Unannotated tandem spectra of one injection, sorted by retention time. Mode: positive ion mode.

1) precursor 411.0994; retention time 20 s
84.081 [0.06], 129.003 [0.09], 143.019 [0.26], 147.014 [0.11], 155.019 [0.24], 161.030 [0.12], 167.019 [0.18], 169.035 [0.09], 173.030 [0.14], 185.030 [0.30], 187.045 [0.05], 189.024 [0.15], 203.040 [0.08], 227.040 [0.39], 231.035 [0.31], 245.051 [0.85], 249.046 [0.08], 263.061 [0.08], 291.056 [1.00], 305.072 [0.22], 351.077 [0.13], 411.097 [0.14]

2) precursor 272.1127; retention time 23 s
70.066 [0.35], 71.050 [0.07], 72.081 [0.19], 83.050 [0.08], 84.081 [0.57], 86.097 [0.08], 101.060 [0.10], 110.061 [0.10], 110.071 [0.07], 112.088 [0.08], 116.071 [0.09], 130.087 [0.10], 136.039 [0.12], 148.040 [0.08], 154.050 [0.21], 166.050 [0.36], 175.119 [0.30], 201.123 [0.08], 218.079 [0.07], 236.091 [0.07], 254.101 [0.17], 272.112 [1.00]

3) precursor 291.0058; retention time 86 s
72.938 [0.04], 112.112 [0.24], 113.116 [0.05], 131.974 [0.24], 134.061 [0.07], 149.985 [0.07], 151.980 [0.07], 167.975 [0.06], 168.959 [0.05], 177.996 [0.06], 181.990 [0.04], 195.969 [0.09], 196.006 [0.37], 205.990 [0.55], 209.986 [0.05], 214.965 [0.06], 224.001 [1.00], 242.011 [0.03], 249.981 [0.04], 267.990 [0.93], 286.001 [0.11], 291.007 [0.10]

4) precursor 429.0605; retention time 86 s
70.972 [0.04], 98.976 [0.05], 119.838 [0.05], 187.107 [0.19], 193.859 [0.06], 208.028 [1.00], 226.039 [0.81], 230.023 [0.06], 251.081 [0.05], 252.018 [0.30], 270.028 [0.60], 341.081 [0.16], 359.093 [0.08], 367.061 [0.11], 385.070 [0.82], 403.080 [0.14], 429.060 [0.13]

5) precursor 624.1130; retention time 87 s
190.020 [0.05], 208.028 [0.69], 226.038 [0.38], 247.758 [0.05], 252.019 [0.20], 270.029 [0.44], 327.730 [0.05], 341.083 [0.16], 367.062 [0.12], 385.071 [1.00], 403.081 [0.09], 429.061 [0.45], 444.522 [0.05], 444.775 [0.05], 447.070 [0.23], 491.570 [0.06], 570.281 [0.06]

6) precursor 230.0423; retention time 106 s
65.098 [0.05], 70.022 [0.05], 70.066 [0.14], 84.081 [0.07], 86.982 [0.06], 141.180 [0.06], 230.042 [1.00]

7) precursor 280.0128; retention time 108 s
65.956 [0.04], 149.024 [0.06], 169.065 [0.05], 175.812 [0.05], 179.998 [0.05], 190.017 [0.07], 208.028 [1.00], 226.039 [0.87], 226.061 [0.05], 252.018 [0.36], 270.029 [0.79]

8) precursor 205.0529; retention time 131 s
94.053 [0.16], 99.045 [0.06], 120.081 [0.08], 146.060 [0.18], 159.044 [0.10], 169.121 [0.06], 188.071 [0.21], 205.053 [1.00]

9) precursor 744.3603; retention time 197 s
124.076 [0.10], 180.102 [1.00], 303.170 [0.35], 317.113 [0.10], 442.197 [0.03]

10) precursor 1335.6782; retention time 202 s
128.046 [0.06], 140.137 [0.05], 169.066 [0.06], 175.955 [0.05], 180.102 [1.00], 181.105 [0.11], 303.169 [0.42], 304.174 [0.08], 317.112 [0.09], 343.165 [0.61], 344.170 [0.25], 591.318 [0.08], 592.317 [0.09]

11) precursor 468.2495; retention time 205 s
136.075 [0.02], 164.071 [0.06], 180.102 [0.03], 271.144 [0.03], 285.160 [0.11], 343.165 [0.26], 344.172 [1.00], 468.249 [0.27]

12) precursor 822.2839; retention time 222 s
70.066 [0.05], 72.082 [0.04], 84.045 [0.03], 86.097 [0.06], 117.034 [0.03], 136.075 [0.03], 145.029 [0.24], 154.058 [0.03], 155.071 [0.03], 177.055 [1.00], 180.102 [0.03], 283.072 [0.10], 295.130 [0.03], 301.081 [0.25], 319.093 [0.36], 336.908 [0.03], 421.141 [0.12], 438.415 [0.03], 439.150 [0.09], 656.432 [0.03], 722.464 [0.04]

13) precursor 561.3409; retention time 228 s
70.066 [0.09], 85.029 [0.10], 86.097 [0.12], 98.948 [0.05], 110.061 [0.06], 144.948 [0.07], 152.078 [0.06], 162.112 [0.06], 255.150 [0.08], 321.373 [0.06], 386.419 [0.07], 402.032 [0.06], 543.327 [0.10], 561.340 [1.00]

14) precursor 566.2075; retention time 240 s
94.030 [0.05], 124.063 [0.10], 124.076 [0.09], 214.098 [0.09], 228.114 [0.15], 268.107 [0.06], 286.119 [0.62], 287.125 [0.29], 345.835 [0.07], 413.247 [0.07], 443.138 [1.00], 455.741 [0.07]

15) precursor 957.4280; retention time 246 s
57.026 [0.03], 112.154 [0.04], 143.127 [0.03], 145.028 [0.24], 177.055 [1.00], 285.110 [0.04], 356.174 [0.05], 365.151 [0.32], 383.160 [0.14], 409.138 [0.11], 427.152 [0.05], 433.180 [0.05], 473.686 [0.05], 480.244 [0.05], 515.216 [0.06], 531.211 [0.04], 533.229 [0.29], 541.195 [0.13], 559.206 [0.05], 691.273 [0.09], 772.616 [0.04], 830.180 [0.05]

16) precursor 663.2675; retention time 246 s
137.060 [0.10], 146.058 [0.14], 163.075 [0.04], 165.091 [0.02], 177.092 [0.02], 184.073 [0.03], 202.084 [1.00], 229.134 [0.04], 248.128 [0.03], 281.162 [0.05], 289.155 [0.19], 325.152 [0.48]

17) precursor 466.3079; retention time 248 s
67.055 [0.03], 84.081 [0.05], 124.076 [0.03], 130.087 [0.04], 285.160 [0.32], 341.222 [0.13], 342.230 [1.00], 430.070 [0.03], 448.078 [0.05], 466.309 [0.28]

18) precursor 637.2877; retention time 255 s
111.045 [0.03], 146.058 [0.14], 174.872 [0.02], 177.056 [0.04], 184.074 [0.03], 202.084 [1.00], 281.162 [0.05], 299.140 [0.06], 301.156 [0.08], 325.152 [0.56], 354.397 [0.03], 429.166 [0.03], 452.202 [0.03], 467.827 [0.02], 614.941 [0.02]

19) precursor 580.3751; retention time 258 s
77.978 [0.04], 92.045 [0.04], 106.890 [0.05], 112.986 [0.06], 116.920 [0.05], 149.142 [0.05], 162.113 [0.07], 165.053 [0.05], 177.055 [0.08], 245.900 [0.05], 285.160 [0.45], 286.167 [0.17], 299.176 [0.16], 368.047 [0.05], 383.266 [0.08], 441.273 [0.08], 455.292 [0.24], 456.299 [1.00], 495.669 [0.06], 580.376 [0.45]

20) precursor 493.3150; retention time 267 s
67.055 [0.05], 71.050 [0.06], 81.071 [0.11], 93.070 [0.07], 95.086 [0.10], 107.086 [0.11], 109.029 [0.06], 121.102 [0.08], 133.102 [0.09], 145.102 [0.07], 147.118 [0.06], 154.051 [0.07], 161.133 [0.07], 163.076 [0.06], 225.110 [0.06], 253.141 [0.10], 263.162 [0.10], 284.328 [0.07], 322.261 [0.06], 340.273 [0.09], 404.057 [0.05], 493.314 [1.00]

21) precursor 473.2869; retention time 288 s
59.061 [0.09], 81.071 [0.04], 95.086 [0.05], 109.101 [0.07], 121.101 [0.09], 131.149 [0.04], 133.101 [0.04], 135.117 [0.06], 147.117 [0.05], 165.091 [0.13], 175.148 [0.04], 178.050 [0.12], 179.068 [0.05], 191.069 [0.05], 196.061 [0.12], 197.064 [0.09], 263.162 [0.05], 294.836 [0.04], 308.924 [0.08], 411.855 [0.05], 473.283 [1.00]

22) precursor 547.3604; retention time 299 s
52.992 [0.05], 83.003 [0.06], 89.078 [0.07], 91.925 [0.09], 101.876 [0.07], 119.086 [0.08], 172.038 [0.08], 248.940 [0.07], 255.228 [0.07], 281.050 [0.07], 325.192 [0.08], 451.799 [0.07], 461.754 [0.09], 511.090 [0.12], 529.106 [0.07], 529.347 [0.10], 547.366 [1.00]

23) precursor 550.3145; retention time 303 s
66.941 [0.04], 91.923 [0.05], 105.099 [0.04], 109.102 [0.06], 133.101 [0.05], 145.101 [0.11], 159.117 [0.07], 185.132 [0.05], 199.148 [0.06], 270.795 [0.05], 379.297 [0.13], 532.302 [0.14], 550.315 [1.00]

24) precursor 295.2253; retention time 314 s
57.071 [0.13], 67.055 [0.17], 69.071 [0.12], 71.086 [0.15], 81.071 [0.32], 83.086 [0.13], 93.071 [0.25], 95.086 [0.24], 107.050 [0.29], 107.086 [0.16], 109.102 [0.22], 121.065 [0.57], 121.102 [0.23], 133.101 [0.14], 135.117 [0.22], 147.081 [0.22], 149.060 [0.24], 149.133 [0.12], 151.112 [0.15], 161.132 [0.12], 277.217 [0.33], 295.223 [1.00]

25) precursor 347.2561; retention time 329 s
55.055 [0.04], 69.071 [0.05], 81.071 [0.08], 95.086 [0.11], 121.102 [0.07], 329.246 [0.07], 335.780 [0.05], 347.257 [1.00]

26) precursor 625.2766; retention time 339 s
57.993 [0.03], 66.974 [0.03], 69.071 [0.04], 108.995 [0.04], 122.887 [0.04], 126.114 [0.04], 147.079 [0.05], 194.218 [0.04], 214.048 [0.04], 239.141 [0.55], 255.871 [0.04], 257.151 [1.00], 257.176 [0.07], 258.161 [0.13], 294.086 [0.06], 349.002 [0.06], 393.655 [0.04], 541.604 [0.05], 625.277 [0.16]

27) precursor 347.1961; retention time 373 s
95.086 [0.11], 107.086 [0.09], 119.087 [0.08], 129.072 [0.07], 140.968 [0.07], 198.063 [0.09], 347.196 [1.00]

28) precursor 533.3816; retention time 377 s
65.933 [0.06], 132.133 [0.08], 177.134 [0.08], 281.172 [0.13], 309.204 [0.17], 317.854 [0.07], 359.114 [0.09], 383.416 [0.08], 445.718 [0.09], 475.115 [0.09], 533.382 [1.00]

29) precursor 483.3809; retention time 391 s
89.869 [0.04], 156.163 [0.04], 212.104 [0.04], 312.159 [0.14], 340.192 [0.06], 364.399 [0.04], 390.208 [0.04], 426.227 [0.12], 453.370 [0.12], 483.386 [1.00]

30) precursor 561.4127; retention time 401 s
61.044 [0.05], 95.085 [0.07], 144.007 [0.06], 221.213 [0.05], 281.173 [0.17], 309.204 [0.06], 311.223 [0.07], 337.235 [0.26], 409.920 [0.06], 506.761 [0.06], 521.441 [0.07], 525.602 [0.06], 557.148 [0.06], 561.414 [1.00]

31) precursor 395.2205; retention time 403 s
116.972 [0.24], 116.985 [0.16], 131.000 [0.15], 145.016 [0.18], 157.016 [0.10], 158.995 [0.32], 167.037 [0.11], 170.995 [0.14], 173.011 [0.46], 174.990 [0.55], 177.006 [0.30], 181.052 [0.15], 185.011 [0.16], 187.026 [0.18], 189.006 [0.58], 191.022 [0.13], 199.027 [0.11], 203.021 [0.20], 209.084 [0.12], 313.167 [0.39], 331.178 [1.00], 349.188 [0.46]

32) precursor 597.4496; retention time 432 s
87.096 [0.03], 172.178 [0.03], 195.099 [0.05], 247.131 [0.15], 261.145 [0.05], 301.120 [0.03], 318.216 [0.13], 467.996 [0.04], 597.450 [1.00]

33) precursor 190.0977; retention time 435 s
51.972 [0.02], 66.034 [0.03], 84.045 [0.09], 87.019 [0.02], 107.061 [0.19], 108.056 [0.04], 125.071 [0.19], 130.025 [0.03], 148.087 [0.11], 149.023 [0.03], 149.071 [0.04], 149.082 [0.08], 172.086 [0.04], 173.081 [0.07], 190.096 [1.00]

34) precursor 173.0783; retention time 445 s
87.020 [0.17], 88.988 [0.04], 109.905 [0.05], 130.025 [0.11], 130.062 [0.06], 131.065 [0.07], 137.051 [0.04], 168.911 [0.04], 173.079 [1.00]

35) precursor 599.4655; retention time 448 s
65.987 [0.04], 73.949 [0.04], 195.100 [0.11], 308.931 [0.09], 321.241 [0.35], 409.278 [0.04], 510.851 [0.04], 599.465 [1.00]

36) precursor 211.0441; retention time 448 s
100.012 [0.05], 119.957 [0.11], 151.012 [0.10], 151.069 [0.08], 152.007 [1.00], 168.077 [0.37], 169.081 [0.29], 194.017 [0.06]

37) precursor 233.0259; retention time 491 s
50.995 [0.05], 83.061 [0.20], 87.978 [0.60], 104.009 [1.00], 105.004 [0.20], 120.869 [0.06], 147.015 [0.36], 148.087 [0.08], 150.066 [0.34], 158.133 [0.06], 162.020 [0.07], 191.131 [0.08], 192.125 [0.10]

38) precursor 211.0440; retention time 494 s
108.011 [0.06], 151.012 [0.12], 152.007 [1.00], 168.077 [0.06], 170.030 [0.14]

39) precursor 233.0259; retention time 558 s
59.960 [0.05], 83.061 [0.08], 87.978 [0.52], 89.020 [0.06], 104.009 [1.00], 105.004 [0.12], 147.014 [0.28], 150.066 [0.14], 199.250 [0.06]

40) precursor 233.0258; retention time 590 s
55.943 [0.05], 87.978 [0.57], 104.009 [1.00], 105.004 [0.18], 107.061 [0.07], 147.014 [0.38], 150.067 [0.14], 208.073 [0.07]

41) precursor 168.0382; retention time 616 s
54.085 [0.05], 104.899 [0.06], 125.082 [0.94], 126.079 [0.19], 126.087 [1.00]

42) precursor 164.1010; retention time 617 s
54.035 [1.00], 55.038 [0.56], 57.993 [0.07], 67.943 [0.06], 81.045 [0.58], 82.042 [0.11], 82.044 [0.08], 82.049 [0.56], 82.053 [0.10], 98.072 [0.08], 122.072 [0.30], 123.068 [0.10], 123.075 [0.62], 137.092 [0.09], 141.086 [0.16], 164.102 [0.70]

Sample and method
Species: Homo sapiens
Instrument: Q Exactive
Study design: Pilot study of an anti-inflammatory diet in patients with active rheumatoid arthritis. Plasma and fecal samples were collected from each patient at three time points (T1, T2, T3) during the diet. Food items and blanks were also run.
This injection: method: C18 reverse phase, ESI positive, Q Exactive; treatment: anti-inflammatory diet; clinical group: rheumatoid arthritis; material: feces; time: visit T2; extract: methanol-water (1:1)
Title: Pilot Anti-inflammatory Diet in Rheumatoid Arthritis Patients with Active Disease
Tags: rheumatoid arthritis, diet
